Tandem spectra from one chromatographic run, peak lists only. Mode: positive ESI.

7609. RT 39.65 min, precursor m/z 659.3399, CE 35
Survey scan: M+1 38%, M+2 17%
217.1436 ... 0.014
245.1270 ... 0.241
246.1982 ... 0.036
273.2975 ... 0.011
387.2209 ... 0.060
388.1964 ... 0.016
415.1943 ... 0.195
416.2179 ... 0.064
431.2986 ... 0.010
489.2923 ... 1.000
490.2767 ... 0.439
512.3799 ... 0.017
560.3788 ... 0.011
641.4506 ... 0.030
642.5277 ... 0.012

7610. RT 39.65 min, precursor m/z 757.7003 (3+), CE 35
341.2244 ... 0.107
488.2981 ... 0.015
621.8609 ... 0.052
622.4968 ... 0.032
630.1480 ... 0.017
676.9149 ... 0.014
709.3179 ... 0.017
819.8957 ... 0.012
892.7758 ... 0.120
893.6098 ... 0.019
957.1912 ... 0.013
966.3447 ... 1.000
967.1995 ... 0.092
1013.9509 ... 0.012
1014.9377 ... 0.155
1015.7717 ... 0.020
1029.5305 ... 0.029
1030.7197 ... 0.013
1890.2023 ... 0.021
1896.5383 ... 0.015
1911.5446 ... 0.026
1913.5598 ... 0.013
1920.2889 ... 0.052
1949.8751 ... 0.063
1967.0258 ... 0.026
1973.0853 ... 0.047
1976.3322 ... 0.012
1979.6101 ... 0.022
1981.1204 ... 0.121
1985.1615 ... 0.013
1986.2184 ... 0.018
1992.5204 ... 0.014

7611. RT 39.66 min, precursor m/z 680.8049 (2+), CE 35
395.0940 ... 0.046
409.3889 ... 0.047
437.2400 ... 0.048
455.4456 ... 0.057
465.1535 ... 0.042
475.1896 ... 0.048
493.2874 ... 0.223
508.2441 ... 0.166
511.4516 ... 0.048
534.2603 ... 0.063
552.3940 ... 0.661
569.5530 ... 0.105
582.6140 ... 0.054
606.1670 ... 0.933
614.8529 ... 0.231
623.2454 ... 0.038
626.4301 ... 0.569
635.6973 ... 0.045
637.4556 ... 0.081
644.2116 ... 0.040
663.4077 ... 0.204
667.7124 ... 0.058
700.5754 ... 0.069
705.1911 ... 0.047
729.3376 ... 0.038
735.2371 ... 0.544
737.4023 ... 0.059
745.3964 ... 0.042
755.3871 ... 1.000
772.5790 ... 0.117
792.4028 ... 0.041
809.4190 ... 0.050
849.6829 ... 0.045
868.4675 ... 0.390
1115.4818 ... 0.175
1228.5166 ... 0.491

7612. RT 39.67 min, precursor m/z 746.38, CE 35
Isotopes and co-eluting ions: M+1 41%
298.1318 ... 0.179
315.0931 ... 0.441
341.3129 ... 0.085
380.1769 ... 0.068
414.2392 ... 0.843
432.2988 ... 0.330
483.1949 ... 0.230
499.4539 ... 0.284
501.1865 ... 0.134
510.3380 ... 0.081
514.2748 ... 0.056
527.2982 ... 0.828
531.5035 ... 0.189
532.2793 ... 0.164
569.0821 ... 0.059
579.2656 ... 0.167
586.4071 ... 0.128
588.1476 ... 0.053
596.3190 ... 0.370
597.3892 ... 0.290
614.2968 ... 1.000
663.7593 ... 0.057
673.8272 ... 0.189
685.9755 ... 0.106
697.7742 ... 0.054
710.3490 ... 0.088
711.3565 ... 0.155
712.3401 ... 0.113
718.8231 ... 0.089
721.8574 ... 0.057
727.6725 ... 0.135
728.4029 ... 0.730
729.5245 ... 0.791
733.7349 ... 0.062
734.4448 ... 0.100
737.1306 ... 0.062

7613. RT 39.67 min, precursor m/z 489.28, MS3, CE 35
227.0718 ... 0.010
245.1054 ... 1.000
342.1242 ... 0.011
392.3466 ... 0.020

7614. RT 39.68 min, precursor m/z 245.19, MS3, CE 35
69.8288 ... 0.038
98.0463 ... 0.019
115.8055 ... 0.045
146.1951 ... 0.017
147.9122 ... 0.628
173.9573 ... 0.065
199.2182 ... 0.418
217.1128 ... 1.000
227.1386 ... 0.973

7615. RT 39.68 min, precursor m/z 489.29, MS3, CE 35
245.0968 ... 1.000
341.9837 ... 0.021
392.3462 ... 0.038

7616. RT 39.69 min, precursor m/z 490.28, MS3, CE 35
218.3179 ... 0.012
245.0840 ... 1.000
246.1081 ... 0.838
343.3453 ... 0.014
392.6629 ... 0.025
393.3551 ... 0.026
472.3050 ... 0.021

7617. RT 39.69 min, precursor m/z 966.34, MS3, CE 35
664.4465 ... 0.018
719.6611 ... 0.017
756.8754 ... 0.019
764.7040 ... 0.028
797.1058 ... 0.092
805.7981 ... 0.034
818.7213 ... 0.026
829.2573 ... 0.076
847.2320 ... 0.022
852.2978 ... 0.072
860.9271 ... 0.149
861.6410 ... 0.099
869.0401 ... 0.018
878.0190 ... 0.028
878.6902 ... 0.018
883.6591 ... 0.053
888.4933 ... 0.021
890.1544 ... 0.029
892.5466 ... 0.033
900.7682 ... 0.018
901.8242 ... 0.029
910.6487 ... 0.087
911.9431 ... 0.059
917.9426 ... 0.024
920.5284 ... 0.061
925.1242 ... 0.058
925.9630 ... 0.178
934.3486 ... 1.000
935.4149 ... 0.018
943.5276 ... 0.098
944.4700 ... 0.021
948.0483 ... 0.040
948.8064 ... 0.124
949.7648 ... 0.032
952.2773 ... 0.191
957.3331 ... 0.078

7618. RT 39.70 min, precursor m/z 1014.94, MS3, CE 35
518.3883 ... 0.036
526.1490 ... 0.017
543.5544 ... 0.032
560.3269 ... 0.054
670.5578 ... 0.054
674.3874 ... 0.108
699.3091 ... 0.037
765.5305 ... 0.015
771.9161 ... 0.012
817.6517 ... 0.035
845.4629 ... 0.015
866.7655 ... 0.015
867.9420 ... 0.055
880.2217 ... 0.034
888.8116 ... 0.047
890.4796 ... 0.058
891.6035 ... 0.081
896.8330 ... 0.030
910.1068 ... 0.096
919.0702 ... 0.024
941.4723 ... 0.097
957.5769 ... 0.016
967.4343 ... 0.019
973.6978 ... 0.051
974.7898 ... 0.097
982.7500 ... 1.000
983.7134 ... 0.039
985.8746 ... 0.024
988.4749 ... 0.075
992.1451 ... 0.204
993.4619 ... 0.013
997.0028 ... 0.145

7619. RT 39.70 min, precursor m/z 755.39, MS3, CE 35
315.1873 ... 0.018
317.8291 ... 0.027
324.0129 ... 0.097
341.1313 ... 0.056
345.7116 ... 0.028
437.3043 ... 0.232
464.2568 ... 0.036
492.2669 ... 0.367
559.3641 ... 0.054
569.1118 ... 0.710
577.6031 ... 0.084
587.2310 ... 0.093
605.4426 ... 0.811
623.4490 ... 1.000
720.6139 ... 0.028
737.4835 ... 0.049

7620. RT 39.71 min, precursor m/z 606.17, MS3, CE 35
257.0213 ... 0.077
296.5571 ... 0.023
376.2449 ... 0.016
437.0901 ... 0.076
475.2585 ... 0.017
491.1447 ... 0.035
492.1233 ... 0.091
493.1362 ... 0.244
508.4301 ... 1.000
578.3864 ... 0.243
588.2879 ... 0.091

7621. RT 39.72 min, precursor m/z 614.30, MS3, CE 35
185.3700 ... 0.026
210.2078 ... 0.036
274.2069 ... 0.087
315.1397 ... 0.056
324.0723 ... 0.079
366.3544 ... 0.207
393.3460 ... 0.046
402.3525 ... 0.046
414.1395 ... 0.188
450.2694 ... 0.033
483.1826 ... 0.083
486.6174 ... 0.060
497.5013 ... 0.071
501.2902 ... 0.256
515.3211 ... 0.049
522.4479 ... 0.079
567.9935 ... 0.198
569.3981 ... 0.062
579.3757 ... 0.585
596.3725 ... 1.000
597.4424 ... 0.319

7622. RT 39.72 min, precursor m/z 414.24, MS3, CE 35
202.2654 ... 0.151
204.1298 ... 0.144
249.8876 ... 0.048
268.2321 ... 0.101
283.2062 ... 0.118
298.2747 ... 0.072
315.1551 ... 1.000
329.3633 ... 0.041
355.4657 ... 0.206
368.3590 ... 0.054
380.4661 ... 0.090
396.1159 ... 0.051
397.1400 ... 0.110

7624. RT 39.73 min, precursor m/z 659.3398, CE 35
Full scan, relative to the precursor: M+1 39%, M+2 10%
217.1266 ... 0.013
245.1723 ... 0.200
268.1771 ... 0.015
344.2105 ... 0.010
387.1340 ... 0.051
415.2593 ... 0.185
489.2574 ... 1.000
512.3862 ... 0.012
641.4297 ... 0.036

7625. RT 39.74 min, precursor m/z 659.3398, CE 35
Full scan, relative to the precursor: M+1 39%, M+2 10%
245.1109 ... 0.215
246.0905 ... 0.033
268.2470 ... 0.021
387.2418 ... 0.047
388.3389 ... 0.021
415.1785 ... 0.176
416.2009 ... 0.060
431.3396 ... 0.013
489.2683 ... 1.000
490.2162 ... 0.364
512.3463 ... 0.015
641.3321 ... 0.017

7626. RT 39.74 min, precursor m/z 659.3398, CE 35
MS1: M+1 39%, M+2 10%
217.1892 ... 0.011
245.0557 ... 0.184
246.1239 ... 0.119
247.0968 ... 0.016
268.1182 ... 0.013
341.2215 ... 0.073
345.3319 ... 0.014
387.1365 ... 0.025
388.2803 ... 0.056
389.2601 ... 0.011
415.2037 ... 0.107
416.2240 ... 0.188
417.3738 ... 0.032
431.3061 ... 0.011
432.3526 ... 0.010
485.1394 ... 0.011
489.2416 ... 0.369
490.2561 ... 1.000
491.2901 ... 0.302
512.1813 ... 0.012
513.2809 ... 0.021
514.3220 ... 0.010
547.4900 ... 0.023
561.3215 ... 0.018
580.4695 ... 0.018
642.4225 ... 0.024
649.0134 ... 0.011

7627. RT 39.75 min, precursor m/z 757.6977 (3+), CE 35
341.2389 ... 0.094
342.1171 ... 0.016
622.0225 ... 0.049
622.8224 ... 0.027
677.1546 ... 0.023
827.5887 ... 0.014
892.8181 ... 0.117
952.2402 ... 0.016
956.9837 ... 0.017
966.2870 ... 1.000
967.1331 ... 0.146
1014.9650 ... 0.132
1015.7564 ... 0.016
1029.5815 ... 0.024
1811.2225 ... 0.031
1892.5154 ... 0.015
1909.8411 ... 0.027
1911.7777 ... 0.027
1921.2234 ... 0.016
1924.3293 ... 0.016
1925.8704 ... 0.044
1938.9324 ... 0.038
1941.4167 ... 0.055
1946.0614 ... 0.093
1947.8048 ... 0.015
1954.3419 ... 0.028
1956.2430 ... 0.015
1956.8993 ... 0.017
1959.4089 ... 0.023
1968.7268 ... 0.131
1973.4432 ... 0.015
1982.7242 ... 0.038
1987.3915 ... 0.025
1988.9153 ... 0.027
1989.9510 ... 0.045
1995.2513 ... 0.285

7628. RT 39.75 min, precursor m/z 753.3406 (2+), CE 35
350.0993 ... 0.034
435.2438 ... 0.121
463.1869 ... 0.350
537.5001 ... 0.030
565.5188 ... 0.052
604.2534 ... 0.041
605.3443 ... 0.029
622.3976 ... 0.209
674.2940 ... 0.238
679.8654 ... 0.028
690.7648 ... 0.077
691.4483 ... 0.027
699.3407 ... 0.033
704.2441 ... 0.032
710.5168 ... 0.079
721.8758 ... 0.058
726.8223 ... 0.048
730.0263 ... 0.070
735.5892 ... 0.280
736.2346 ... 0.073
832.4850 ... 0.385
839.6308 ... 0.044
842.6960 ... 0.026
866.4012 ... 0.041
884.5161 ... 0.779
909.8246 ... 0.059
928.5954 ... 0.028
941.2558 ... 0.060
1025.6738 ... 0.190
1026.6250 ... 0.097
1031.0779 ... 0.030
1043.5103 ... 1.000
1083.3861 ... 0.032
1157.5964 ... 0.037
1271.3896 ... 0.146
1358.1971 ... 0.044

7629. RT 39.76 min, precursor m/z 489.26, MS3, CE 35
245.1241 ... 1.000
342.0573 ... 0.011
392.3216 ... 0.026

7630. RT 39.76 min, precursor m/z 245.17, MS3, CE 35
69.9359 ... 0.089
116.1811 ... 0.049
129.4576 ... 0.098
147.9329 ... 0.580
174.1669 ... 0.052
199.2559 ... 0.089
217.0907 ... 0.458
227.2055 ... 1.000

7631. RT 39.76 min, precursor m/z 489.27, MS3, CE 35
227.2134 ... 0.016
245.1685 ... 1.000

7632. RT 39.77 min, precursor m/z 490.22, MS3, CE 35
245.1320 ... 1.000
246.1244 ... 0.617
342.3538 ... 0.013
392.3934 ... 0.015
393.2982 ... 0.051
472.2665 ... 0.014

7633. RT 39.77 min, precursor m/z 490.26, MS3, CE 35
148.2131 ... 0.015
227.0153 ... 0.010
245.2398 ... 1.000
246.2076 ... 0.661
308.6468 ... 0.012
342.0825 ... 0.017
393.4517 ... 0.015

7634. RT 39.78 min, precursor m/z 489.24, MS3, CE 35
245.1583 ... 1.000
342.1134 ... 0.034
471.3672 ... 0.013

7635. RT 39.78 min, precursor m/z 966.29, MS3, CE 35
684.2798 ... 0.021
686.4291 ... 0.029
693.6802 ... 0.019
746.5839 ... 0.048
759.5026 ... 0.021
764.8992 ... 0.024
769.2787 ... 0.019
789.5170 ... 0.018
797.2766 ... 0.071
805.5475 ... 0.039
814.9993 ... 0.021
821.2661 ... 0.024
827.9387 ... 0.029
829.1514 ... 0.137
846.9786 ... 0.029
861.0712 ... 0.279
862.2591 ... 0.036
864.0986 ... 0.021
883.7338 ... 0.064
895.0847 ... 0.020
897.7011 ... 0.019
899.5248 ... 0.049
904.1503 ... 0.038
910.3148 ... 0.051
911.9636 ... 0.029
919.9268 ... 0.053
920.9870 ... 0.046
925.4340 ... 0.304
926.0600 ... 0.089
934.3008 ... 1.000
935.0703 ... 0.052
943.1190 ... 0.024
944.4285 ... 0.041
948.7566 ... 0.035
951.9766 ... 0.093
952.5848 ... 0.046

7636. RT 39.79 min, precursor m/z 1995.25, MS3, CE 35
1843.6956 ... 0.050
1852.3862 ... 0.093
1868.6897 ... 0.100
1873.0786 ... 0.255
1878.6558 ... 0.062
1901.1982 ... 0.342
1908.0383 ... 0.048
1910.2273 ... 0.995
1920.7058 ... 0.691
1921.7285 ... 0.166
1926.9631 ... 0.113
1931.6946 ... 0.088
1938.0151 ... 0.086
1939.4746 ... 0.062
1944.4512 ... 0.058
1948.5957 ... 0.122
1953.2590 ... 0.166
1954.8735 ... 0.728
1957.7087 ... 0.158
1962.7170 ... 0.381
1964.9338 ... 0.750
1968.2271 ... 0.591
1969.2048 ... 0.460
1972.6248 ... 0.313
1973.7019 ... 0.051
1975.2080 ... 0.136
1977.7334 ... 0.270
1978.8113 ... 0.190
1982.5757 ... 0.547
1984.2966 ... 0.238
1987.3750 ... 0.239
1988.9548 ... 1.000
1989.7083 ... 0.131
1991.1272 ... 0.061
1992.0000 ... 0.191
1993.3020 ... 0.226

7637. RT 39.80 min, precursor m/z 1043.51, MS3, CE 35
306.1921 ... 0.021
394.3203 ... 0.022
422.1693 ... 0.028
462.3997 ... 0.035
479.3026 ... 0.026
566.4020 ... 0.025
581.2758 ... 0.029
604.4899 ... 0.051
605.3340 ... 0.029
622.5648 ... 0.041
659.4540 ... 0.025
660.3951 ... 0.020
667.6978 ... 0.028
668.5896 ... 0.022
677.3627 ... 0.054
678.6346 ... 0.059
687.5751 ... 0.024
695.5454 ... 0.075
754.2386 ... 0.030
791.4086 ... 0.037
792.5779 ... 0.053
809.4230 ... 0.150
810.6639 ... 0.021
814.6702 ... 0.024
815.4156 ... 0.024
832.5074 ... 1.000
860.4227 ... 0.023
861.5936 ... 0.037
862.5469 ... 0.030
878.9695 ... 0.074
879.7131 ... 0.022
896.6096 ... 0.047
1007.4301 ... 0.065
1008.5732 ... 0.042
1025.5830 ... 0.323
1026.5339 ... 0.263

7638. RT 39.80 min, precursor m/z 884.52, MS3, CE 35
349.2773 ... 0.040
393.9986 ... 0.037
445.5148 ... 0.027
492.2469 ... 0.028
496.4386 ... 0.057
542.4088 ... 0.035
552.4536 ... 0.040
560.1732 ... 0.055
560.8179 ... 0.036
588.1553 ... 0.050
627.1623 ... 0.099
638.3919 ... 0.058
639.4849 ... 0.032
645.4659 ... 0.054
655.4023 ... 0.117
656.4213 ... 0.047
673.3674 ... 0.095
690.5655 ... 0.038
707.3558 ... 0.172
708.2811 ... 0.050
718.8937 ... 0.049
726.3010 ... 0.078
735.3709 ... 0.484
736.5098 ... 0.033
752.8046 ... 0.114
753.5038 ... 0.322
771.4451 ... 0.099
820.8359 ... 0.078
830.6071 ... 0.032
838.5607 ... 0.180
839.8083 ... 0.034
848.5930 ... 0.145
849.6285 ... 0.136
856.6843 ... 0.097
866.4293 ... 1.000
867.6411 ... 0.468

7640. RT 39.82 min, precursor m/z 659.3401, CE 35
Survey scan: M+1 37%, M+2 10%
217.1174 ... 0.014
245.1315 ... 0.222
268.2475 ... 0.011
344.1589 ... 0.014
387.2687 ... 0.048
415.2660 ... 0.189
489.2748 ... 1.000
512.3555 ... 0.019
641.3228 ... 0.017

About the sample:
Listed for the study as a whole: food metagenome, blank sample
Mass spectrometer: LTQ-FT (Thermo Fisher Scientific)
Run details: food: Lactic acid bacteria beverages; organism: food metagenome
Project: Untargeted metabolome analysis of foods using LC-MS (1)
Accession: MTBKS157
